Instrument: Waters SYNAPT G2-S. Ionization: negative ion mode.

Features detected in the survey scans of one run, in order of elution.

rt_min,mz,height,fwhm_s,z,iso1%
3.82,313.091,6.8e2,4,-,-
3.82,381.157,5.3e2,4,-,-
3.82,352.123,4.9e2,11,-,-
3.82,330.099,4.4e2,7,-,-
3.82,436.128,4.4e2,9,-,-
3.83,547.141,4.8e3,8,1,25
3.83,865.211,3.2e3,5,-,-
3.83,425.143,1.5e3,4,-,-
3.83,645.175,1.4e3,6,-,-
3.83,801.288,1.4e3,7,1,49
3.83,269.138,1.4e3,6,-,-
3.83,887.194,8.0e2,5,-,-
3.83,272.054,6.3e2,11,-,-
3.83,660.147,5.9e2,10,-,-
3.83,403.158,5.7e2,13,-,-
3.83,758.104,5.4e2,6,-,-
3.83,229.108,5.0e2,7,-,-
3.83,735.100,4.4e2,5,-,-
3.85,242.139,5.9e3,6,1,12
3.85,517.041,2.5e3,5,-,-
3.85,447.153,1.0e3,5,-,-
3.85,103.004,4.7e2,12,-,-
3.85,382.176,4.7e2,8,-,-
3.88,175.025,6.3e3,15,-,-
3.88,439.098,4.5e3,5,1,24
3.88,485.104,3.8e3,5,-,-
3.88,113.024,3.5e3,9,-,-
3.88,873.195,3.2e3,5,-,-
3.88,553.035,3.0e3,4,1,24
3.88,807.337,2.2e3,4,1,43
3.88,243.123,1.4e3,6,-,-
3.88,567.995,1.2e3,6,1,41
3.88,455.072,1.1e3,6,-,-
3.88,501.069,1.1e3,5,-,-
3.88,650.994,1.0e3,5,-,-
3.88,657.011,8.6e2,5,-,-
3.88,516.034,6.9e2,5,-,-
3.88,819.301,6.1e2,5,-,-
3.88,121.029,5.9e2,9,-,-
3.88,135.045,4.3e2,21,-,-
